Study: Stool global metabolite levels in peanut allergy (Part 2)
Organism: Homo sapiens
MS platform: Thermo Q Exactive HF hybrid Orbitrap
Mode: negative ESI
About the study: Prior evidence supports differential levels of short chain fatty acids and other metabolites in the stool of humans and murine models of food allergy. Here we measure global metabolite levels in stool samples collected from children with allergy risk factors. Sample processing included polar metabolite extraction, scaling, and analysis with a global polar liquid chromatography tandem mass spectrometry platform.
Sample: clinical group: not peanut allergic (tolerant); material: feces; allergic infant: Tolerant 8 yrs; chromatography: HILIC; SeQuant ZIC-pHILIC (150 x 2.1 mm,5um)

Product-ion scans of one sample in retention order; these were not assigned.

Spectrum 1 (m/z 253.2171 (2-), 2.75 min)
ms2 <- data.frame(productMz = c(86.3651, 253.2176),
  rel_int = c(55, 10000))

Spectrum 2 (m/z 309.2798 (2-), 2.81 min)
ms2 <- data.frame(productMz = c(79.9561, 96.9591, 155.1069, 183.0116, 209.0265, 209.1183, 291.1967, 309.2804),
  rel_int = c(169, 644, 52, 63, 50, 141, 320, 10000))

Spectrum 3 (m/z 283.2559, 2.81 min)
ms2 <- data.frame(productMz = c(283.2643),
  rel_int = c(10000))

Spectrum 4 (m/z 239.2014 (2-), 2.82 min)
ms2 <- data.frame(productMz = c(59.0126, 96.9587, 223.0277, 239.2019),
  rel_int = c(72, 104, 124, 10000))

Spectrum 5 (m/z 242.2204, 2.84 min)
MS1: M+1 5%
ms2 <- data.frame(productMz = c(242.2211),
  rel_int = c(10000))

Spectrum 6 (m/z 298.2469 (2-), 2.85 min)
ms2 <- data.frame(productMz = c(79.9559, 119.0492, 120.0519, 183.0117, 184.0149, 296.2607, 298.2470, 300.3297),
  rel_int = c(90, 90, 74, 434, 537, 115, 10000, 75))

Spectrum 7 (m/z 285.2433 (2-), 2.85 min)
ms2 <- data.frame(productMz = c(59.0128, 96.9587, 285.2427),
  rel_int = c(4775, 192, 10000))

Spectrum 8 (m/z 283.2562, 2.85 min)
ms2 <- data.frame(productMz = c(283.2641),
  rel_int = c(10000))

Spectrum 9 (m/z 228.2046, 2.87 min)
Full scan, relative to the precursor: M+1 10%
ms2 <- data.frame(productMz = c(132.9929, 228.2052),
  rel_int = c(64, 10000))

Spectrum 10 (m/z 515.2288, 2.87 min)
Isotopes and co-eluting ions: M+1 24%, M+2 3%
ms2 <- data.frame(productMz = c(59.0128, 167.1072, 411.2189, 455.2083, 473.2184, 515.2295),
  rel_int = c(10000, 1024, 841, 722, 421, 4768))

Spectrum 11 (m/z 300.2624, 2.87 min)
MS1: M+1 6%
ms2 <- data.frame(productMz = c(96.9591, 300.2631),
  rel_int = c(129, 10000))

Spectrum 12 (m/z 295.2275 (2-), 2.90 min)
ms2 <- data.frame(productMz = c(79.9561, 96.9591, 171.1021, 195.1389, 223.1706, 277.2178, 295.2287),
  rel_int = c(68, 434, 254, 291, 833, 1129, 10000))
